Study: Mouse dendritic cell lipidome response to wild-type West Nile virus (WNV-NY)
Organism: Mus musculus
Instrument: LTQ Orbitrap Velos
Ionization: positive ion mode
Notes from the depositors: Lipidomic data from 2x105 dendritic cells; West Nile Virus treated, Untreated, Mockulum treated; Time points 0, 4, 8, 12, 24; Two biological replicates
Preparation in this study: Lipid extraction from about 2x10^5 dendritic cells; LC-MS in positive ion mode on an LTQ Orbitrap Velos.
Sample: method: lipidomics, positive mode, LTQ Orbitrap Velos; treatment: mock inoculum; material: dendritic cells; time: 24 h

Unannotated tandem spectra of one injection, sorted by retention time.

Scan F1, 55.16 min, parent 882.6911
{"mz_values": [283.2660, 184.0750, 664.3658, 827.8859, 827.4221, 219.1773, 572.7316, 691.0391, 446.1999, 667.1847, 690.1632, 518.7141, 719.4194, 621.4390, 309.2222],
 "intensity_values": [10000, 2934, 1856, 1143, 1063, 1058, 996, 949, 944, 926, 925, 915, 886, 817, 806]}

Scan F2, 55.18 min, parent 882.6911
{"mz_values": [664.4723, 283.3010, 581.6708, 580.7037, 600.4680, 608.7400, 446.3698, 729.4720, 824.8318, 847.7737, 665.6017, 864.7047, 599.5914, 627.7817, 788.3751, 791.4441, 609.8080, 795.6252, 622.6257, 827.4711, 637.8658, 822.7109, 865.6100, 640.5613, 679.1161, 552.7032, 646.3029, 676.7994, 858.6914, 525.6522, 524.6585, 704.5460, 499.4395, 826.6459, 662.9414, 823.7478],
 "intensity_values": [10000, 7194, 6857, 6245, 4795, 4552, 3977, 3940, 3863, 3819, 3405, 3210, 3128, 2885, 2534, 2495, 2453, 2423, 2342, 2194, 2164, 2091, 2000, 1999, 1888, 1765, 1760, 1706, 1696, 1593, 1582, 1577, 1523, 1451, 1427, 1405]}

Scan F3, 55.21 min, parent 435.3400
{"mz_values": [417.3896, 291.1946, 290.1817, 141.1868, 277.1612, 322.9163, 171.0974, 379.1413, 127.1174, 276.1859, 128.1441, 418.4074, 142.1093, 295.2167, 154.1129, 289.1158, 309.2055, 399.3765, 363.3969, 308.2148, 294.2505, 275.1199, 228.9802, 375.3245, 321.0290, 389.4446, 324.9140, 149.0411, 183.0646, 305.3057, 407.4321, 143.1346, 151.1030, 403.3849, 337.2435, 381.3303],
 "intensity_values": [10000, 3716, 3225, 3091, 2996, 2847, 2598, 2573, 2507, 2440, 2389, 2319, 2139, 1718, 1420, 1410, 1373, 1334, 1141, 1101, 1041, 910, 768, 740, 693, 643, 625, 518, 505, 500, 475, 456, 455, 435, 410, 384]}

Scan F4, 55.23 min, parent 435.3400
{"mz_values": [417.4249, 276.1926, 171.1825, 291.1964, 127.0849, 290.2248, 277.1874, 141.0975, 418.4994, 379.1693, 128.1363, 323.0506, 399.3401, 295.2300, 309.1837, 228.9837, 154.1572, 289.2669, 275.1559, 294.2009, 416.4707, 308.2424, 325.0776, 148.9845, 375.4070, 337.3394, 361.3861, 407.4262, 293.2812, 183.1550, 165.1419, 345.3687, 365.2938, 151.1440, 389.4163],
 "intensity_values": [10000, 2905, 2891, 2874, 2832, 2554, 2156, 2114, 2035, 1898, 1812, 1807, 1628, 1527, 1497, 1462, 1092, 1002, 941, 811, 771, 693, 646, 519, 472, 457, 434, 430, 426, 389, 386, 384, 359, 334, 309]}

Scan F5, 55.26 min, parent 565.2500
{"mz_values": [509.1905, 565.2540, 279.1174, 299.3089, 327.3406, 310.3138, 453.1270, 271.2085, 282.2823, 335.1806, 223.0543, 215.1453, 281.2984, 309.3300, 159.0823, 213.1663, 377.0942, 193.0435, 397.0663, 243.1763, 241.0647],
 "intensity_values": [10000, 7578, 4817, 4089, 4058, 3408, 3284, 3208, 3142, 2727, 2593, 2253, 1761, 1636, 824, 646, 530, 380, 361, 327, 320]}

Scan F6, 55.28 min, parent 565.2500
{"mz_values": [509.1784, 309.3089, 281.2733, 335.1345, 271.1830, 453.1184, 327.3130, 547.5684, 279.0952, 299.3085, 215.1111, 310.2920, 509.9658, 282.2390],
 "intensity_values": [10000, 2092, 1655, 1559, 1000, 817, 677, 673, 624, 578, 479, 441, 434, 341]}

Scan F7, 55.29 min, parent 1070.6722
{"mz_values": [791.4568, 1012.9788, 1034.5372, 1014.7993, 253.1508, 958.0010, 514.3032, 1039.3497, 888.6182, 825.8947, 443.4477, 1008.2312, 1033.7089, 803.4020, 798.7653, 1013.6481, 565.5758, 760.6869, 799.9939, 357.4077, 342.2316, 725.6205, 339.4056, 813.7775, 997.8158, 828.1422, 1010.5371, 567.4968, 575.3349, 758.2205, 679.7311, 1025.3204, 735.7446, 797.8239, 984.7352, 348.7975],
 "intensity_values": [10000, 8991, 8423, 7644, 7626, 7568, 7356, 6910, 6757, 5788, 5752, 5518, 5419, 5063, 5027, 4977, 4793, 4613, 4601, 4486, 4475, 4324, 4250, 4020, 3910, 3869, 3628, 3550, 3412, 3387, 3194, 3160, 2977, 2795, 2739, 2637]}

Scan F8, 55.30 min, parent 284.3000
{"mz_values": [267.2650, 249.2538, 158.1651, 247.2763, 200.2340, 248.3136, 256.3163, 199.2505, 169.9966, 128.1577, 187.0683, 102.0962, 212.9971, 171.1749, 241.1985, 161.0416],
 "intensity_values": [10000, 4370, 1064, 928, 801, 784, 558, 486, 483, 474, 460, 438, 422, 374, 338, 313]}

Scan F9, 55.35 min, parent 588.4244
{"mz_values": [370.1794, 249.1150, 250.1178, 152.0086, 267.1450, 453.1091, 279.1878, 167.9414, 404.4527, 157.9874, 509.0218, 585.3010, 502.6845, 101.0347, 468.8816, 221.1256, 455.7738, 155.0514, 265.0737, 283.1278, 493.7429],
 "intensity_values": [10000, 7243, 5321, 4849, 4810, 3959, 2997, 2793, 2578, 2525, 2437, 2434, 2412, 2397, 2355, 2354, 2317, 2305, 2302, 2291, 2246]}

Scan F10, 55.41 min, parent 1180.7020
{"mz_values": [820.6501, 1123.6508, 1114.9620, 1066.5532, 1119.9456, 1121.6483, 650.4978, 790.7061, 311.2714, 983.2855, 1164.2939, 309.2501, 371.4206, 578.6833, 1090.7837, 613.4905, 649.6956, 1035.5231, 505.5234, 907.7891, 876.9580, 399.3354, 858.2008, 977.7617, 295.1927, 764.6714, 938.8016, 579.4508, 927.1168, 1137.2135, 353.7057, 698.1189, 850.8459, 1163.6527, 980.8297, 958.3218],
 "intensity_values": [10000, 9250, 8933, 8923, 8012, 6355, 6106, 5726, 5526, 5322, 5278, 5122, 4976, 4851, 4615, 4581, 4323, 4147, 3938, 3752, 3523, 3497, 3265, 3238, 3141, 2980, 2975, 2900, 2809, 2805, 2783, 2753, 2714, 2671, 2666, 2663]}

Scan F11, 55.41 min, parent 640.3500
{"mz_values": [359.1869, 345.1505, 402.2156, 434.1660, 584.2585, 346.1513, 331.1348, 388.2004, 332.1389, 401.2146, 377.0964, 433.1603, 387.1910, 254.9648, 378.0883, 97.0774, 583.2492, 586.5768, 570.8193, 318.3129, 540.6707, 153.0273, 122.9342, 270.1201],
 "intensity_values": [10000, 1392, 1252, 983, 977, 965, 859, 713, 707, 584, 491, 489, 458, 443, 422, 377, 365, 364, 354, 341, 333, 321, 319, 315]}

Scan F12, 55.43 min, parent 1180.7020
{"mz_values": [1163.5083, 1117.4271, 1146.1323, 846.8510, 1123.2902, 989.8291, 560.6437, 643.4608, 1131.9910, 1116.1414, 971.4928, 1103.2513, 1145.2676, 577.7150, 841.4114, 655.4977, 787.4631, 604.3369, 922.6399, 509.4858, 1161.7556, 1118.2400, 1096.1863, 1065.2272, 1097.8131, 979.9209, 546.6727, 902.5437, 764.9905, 962.6074, 916.9933, 1136.2450, 1162.5983, 701.5723, 836.7329, 1138.9248],
 "intensity_values": [10000, 5891, 4693, 4558, 4551, 3881, 3844, 3496, 3056, 2975, 2753, 2682, 2607, 2476, 2356, 2086, 2058, 1991, 1868, 1802, 1791, 1773, 1757, 1743, 1630, 1624, 1458, 1430, 1383, 1376, 1318, 1272, 1118, 1101, 1097, 1086]}

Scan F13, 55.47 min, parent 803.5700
{"mz_values": [219.1766, 220.1801, 221.1828, 184.0742, 784.7298, 531.2320, 107.0895, 119.9335, 155.0659, 143.0611, 213.1017, 651.6566, 141.0455, 394.8747, 226.2358],
 "intensity_values": [10000, 6831, 1716, 775, 500, 457, 436, 406, 395, 384, 361, 359, 358, 357, 356]}

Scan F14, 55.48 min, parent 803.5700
{"mz_values": [219.1237, 220.1263, 786.6160, 221.1277, 785.6980, 730.4491, 203.0923, 729.6091, 204.1866, 561.3228],
 "intensity_values": [10000, 7661, 4199, 2191, 1370, 1005, 726, 594, 481, 447]}

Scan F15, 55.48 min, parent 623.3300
{"mz_values": [623.3234, 434.1620, 433.1588, 435.1646, 147.1185, 245.0003, 378.0982, 148.1218, 377.0949, 295.1136, 379.1005, 296.1152, 321.0333, 189.1658, 190.1698, 322.0350, 246.0025, 223.0542],
 "intensity_values": [10000, 2820, 1681, 1339, 384, 334, 306, 281, 270, 171, 163, 151, 149, 118, 111, 106, 102, 87]}

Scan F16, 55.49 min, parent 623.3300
{"mz_values": [417.1716, 567.2980, 434.1560, 623.3214, 361.0838, 433.1727, 566.3328, 511.2241, 510.2173, 435.1539, 272.1701, 336.2451, 416.3093, 377.1520],
 "intensity_values": [10000, 3298, 2658, 2496, 1641, 1534, 1453, 1276, 1118, 596, 419, 361, 357, 334]}

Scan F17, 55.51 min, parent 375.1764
{"mz_values": [319.1135, 375.1768, 263.0502],
 "intensity_values": [10000, 6772, 3979]}

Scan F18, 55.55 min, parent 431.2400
{"mz_values": [375.1761, 319.1127, 98.9853, 208.9552, 431.2394],
 "intensity_values": [10000, 2812, 1207, 399, 392]}

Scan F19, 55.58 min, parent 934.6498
{"mz_values": [749.4165, 731.5494, 693.3779, 663.7378, 899.7150, 805.5946, 861.6252, 787.6042, 637.2247, 675.5191, 843.6929, 639.4642, 917.7850, 804.8578, 527.4159, 661.7806, 471.3954, 724.0920, 747.9194],
 "intensity_values": [10000, 3452, 2896, 1584, 1444, 1289, 930, 887, 883, 831, 667, 518, 463, 456, 384, 351, 339, 331, 320]}

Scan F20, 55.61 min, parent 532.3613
{"mz_values": [431.2396, 375.1765, 487.3028, 532.3610, 319.1122],
 "intensity_values": [10000, 9639, 4309, 779, 328]}

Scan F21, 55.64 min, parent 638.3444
{"mz_values": [582.2516, 526.1919, 581.2515, 525.1858, 555.5164, 361.4087, 414.4538, 537.7039, 393.1026, 316.7018, 215.0769, 349.8817, 503.6545, 273.0421, 115.1048],
 "intensity_values": [10000, 2333, 1281, 1010, 692, 683, 660, 648, 610, 606, 579, 575, 571, 547, 493]}

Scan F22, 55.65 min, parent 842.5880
{"mz_values": [624.3896, 787.4095, 406.2294, 824.5387, 796.6552, 625.3684, 757.6174, 503.2386, 713.4178, 623.4166, 635.4537, 601.5151, 587.8047, 219.1039, 631.8412, 622.4346, 354.6989, 360.2563, 702.5228, 573.8195, 636.4845, 227.1254, 521.2783, 810.5294, 277.2453, 644.5549, 807.7590, 580.7166, 697.8186, 772.7408, 640.6047, 688.6978, 678.7610, 529.6838, 632.6794, 657.6864],
 "intensity_values": [10000, 4370, 2469, 2350, 1857, 1841, 1270, 1226, 1219, 1202, 976, 932, 882, 816, 770, 757, 633, 596, 592, 577, 564, 549, 545, 497, 492, 490, 482, 482, 476, 462, 457, 453, 434, 431, 431, 428]}

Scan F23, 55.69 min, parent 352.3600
{"mz_values": [335.3294, 334.3580, 333.3443, 268.3040, 282.2506, 296.1506, 240.2964, 212.1997, 109.1154, 151.1334, 266.3146, 252.3069, 265.3088, 231.0746, 156.1758, 193.1523, 294.3469, 137.1052, 153.1468, 177.2262, 238.2652, 324.2663, 128.1660, 227.2754],
 "intensity_values": [10000, 3852, 2184, 1239, 1190, 1184, 1166, 1037, 760, 720, 677, 585, 566, 560, 545, 531, 523, 467, 464, 443, 401, 370, 317, 313]}

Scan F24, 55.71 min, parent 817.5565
{"mz_values": [219.1766, 184.0755, 195.0382, 163.1136, 116.9696, 336.1933, 185.0783, 196.0416, 345.0680, 275.1681, 182.8613, 290.1307, 148.8732, 100.0475, 176.8157, 526.2853, 501.2401, 330.1023, 107.1276, 693.4655, 332.3710],
 "intensity_values": [10000, 6987, 1965, 1396, 1089, 954, 817, 732, 525, 500, 483, 460, 449, 436, 424, 416, 412, 403, 398, 386, 378]}

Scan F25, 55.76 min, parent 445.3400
{"mz_values": [307.2010, 139.1221, 289.2338, 429.2192, 141.1096, 305.1560, 427.4444, 287.1724, 149.0453, 167.1100, 389.3409, 426.4232, 436.9668, 428.5236, 409.4693, 306.3173],
 "intensity_values": [10000, 5195, 2834, 2693, 2598, 2123, 1898, 1801, 986, 656, 425, 406, 394, 365, 361, 326]}

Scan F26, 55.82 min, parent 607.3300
{"mz_values": [551.3105, 336.1677, 337.1584, 280.0926, 550.3168, 279.1045, 335.1735, 495.2469, 494.2565, 272.2014, 273.1866, 271.1657, 298.1673, 281.0969, 241.0520, 297.1172, 223.0324, 493.3058, 242.0281, 589.5966, 216.1090, 299.1212, 549.4261, 400.1683, 224.0336, 438.1609, 354.2461, 215.1020],
 "intensity_values": [10000, 3662, 2583, 2281, 2040, 1970, 1874, 1847, 1506, 1486, 1035, 1007, 819, 798, 762, 648, 553, 516, 496, 477, 438, 381, 363, 355, 345, 334, 328, 325]}

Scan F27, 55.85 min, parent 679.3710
{"mz_values": [184.0787, 661.5103, 662.4562, 606.7358, 589.5237, 437.5199, 591.3792, 567.3207, 267.2942, 623.6038, 399.3637, 621.4344, 635.7165, 455.5547, 607.4629, 506.2991, 634.6164, 643.7302, 401.4760, 343.2547, 313.3183, 353.4121, 511.4600, 373.2731, 156.1139, 652.4506, 394.9939, 633.6318, 336.2411, 490.2809, 166.0660, 185.1460, 310.2661, 213.0475, 598.7393, 615.6257],
 "intensity_values": [10000, 7812, 5527, 3430, 3340, 2922, 2517, 2393, 2371, 2318, 2300, 1919, 1897, 1716, 1599, 1559, 1555, 1481, 1405, 1281, 1254, 1213, 1212, 1126, 1105, 1065, 1035, 1033, 1025, 1010, 927, 904, 903, 900, 854, 833]}

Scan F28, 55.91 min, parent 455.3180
{"mz_values": [116.9936, 199.0418, 381.3636, 437.3842, 315.1904, 329.2148, 399.2567, 99.0829, 383.4269, 285.2978, 181.1003, 121.0665],
 "intensity_values": [10000, 6699, 3617, 2575, 2112, 2054, 1235, 1067, 524, 400, 389, 330]}

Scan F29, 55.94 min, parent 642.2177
{"mz_values": [387.1976, 331.1343, 156.1400, 355.0738, 237.0811, 299.0628, 96.0865, 495.2455, 524.5698, 464.3094, 409.8111, 224.0007, 438.9413, 211.2292, 604.3682],
 "intensity_values": [10000, 9033, 3372, 1809, 624, 546, 387, 352, 350, 349, 337, 332, 324, 317, 315]}

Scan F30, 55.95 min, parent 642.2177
{"mz_values": [597.4398, 593.1837, 371.0974, 355.0463, 445.1091, 625.5031, 624.6249, 607.2949, 223.1308, 592.1109, 596.5663, 577.1202, 623.5640, 429.1252, 579.5661, 598.0606],
 "intensity_values": [10000, 7725, 4570, 4104, 2397, 1812, 1654, 1632, 917, 734, 648, 623, 448, 378, 357, 302]}

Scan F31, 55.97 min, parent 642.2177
{"mz_values": [597.3849, 593.1663, 371.0901, 355.1025, 625.5317, 445.1432, 607.2031, 223.0305, 624.5227, 623.5813, 577.1487],
 "intensity_values": [10000, 6704, 4009, 3257, 2025, 1948, 1345, 1004, 979, 784, 557]}

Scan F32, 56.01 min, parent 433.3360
{"mz_values": [289.1153, 275.0681, 141.0998, 127.0681, 85.1216, 293.1535, 99.1133, 307.1893, 148.9810, 415.5045, 377.1829, 320.9724],
 "intensity_values": [10000, 9590, 6489, 5244, 3584, 1945, 1569, 1562, 933, 616, 577, 408]}

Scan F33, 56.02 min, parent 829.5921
{"mz_values": [219.1327, 203.1370, 811.6841, 773.4113, 769.6670],
 "intensity_values": [10000, 881, 853, 460, 442]}

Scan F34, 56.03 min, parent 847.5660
{"mz_values": [219.1768, 205.1610, 552.3495, 97.0660, 334.1802, 770.5180, 163.1136],
 "intensity_values": [10000, 2059, 1509, 802, 759, 627, 463]}

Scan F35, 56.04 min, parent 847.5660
{"mz_values": [770.5547, 552.3730, 219.1594, 798.4486, 812.5968, 524.2825, 468.2620, 580.4812],
 "intensity_values": [10000, 6772, 1290, 693, 581, 429, 342, 306]}

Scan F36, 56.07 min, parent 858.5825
{"mz_values": [184.0754, 195.0384, 802.4352, 116.9695, 219.1782, 746.3740, 369.1859, 311.2977, 133.0864, 196.0401, 122.1150, 126.0787, 271.1080, 440.8679, 222.7986, 253.1369, 409.9763, 136.9898, 273.9197, 216.0902, 770.1510],
 "intensity_values": [10000, 6880, 2607, 2224, 1823, 1665, 1359, 1259, 1014, 1008, 720, 715, 714, 708, 695, 670, 662, 654, 648, 633, 622]}

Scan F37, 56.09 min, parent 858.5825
{"mz_values": [802.4819, 799.6772, 840.5432, 841.6273, 801.4597, 601.7184, 839.7634, 795.7256, 803.4727, 823.8719, 798.6190, 834.6082, 311.3361, 219.1664, 195.1245, 811.0177, 676.5719, 746.4612, 742.7838, 561.5897, 813.6829, 575.3918, 517.5288, 184.0822, 800.7378, 509.6183, 651.4615, 791.8237, 573.4434, 744.5323, 850.1412, 846.2727, 629.7078, 357.3638, 552.5430, 653.4802],
 "intensity_values": [10000, 3254, 3040, 2715, 2150, 1826, 1730, 1539, 1437, 1417, 1283, 1171, 1132, 1047, 994, 873, 858, 791, 779, 776, 743, 733, 729, 721, 685, 681, 643, 595, 546, 533, 519, 516, 491, 489, 476, 448]}

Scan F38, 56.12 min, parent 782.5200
{"mz_values": [219.1768, 260.1676, 346.1805, 184.0755, 303.1739],
 "intensity_values": [10000, 4951, 3647, 2844, 2301]}

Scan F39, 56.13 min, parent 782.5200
{"mz_values": [564.3290, 346.1417, 260.1257, 303.1388, 219.1169, 184.0025, 565.1307],
 "intensity_values": [10000, 4612, 4236, 979, 479, 362, 341]}

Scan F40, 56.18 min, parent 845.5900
{"mz_values": [219.1765, 217.1608, 346.1798, 260.1669, 564.3480, 184.0758, 179.1082],
 "intensity_values": [10000, 2036, 1271, 619, 550, 476, 347]}
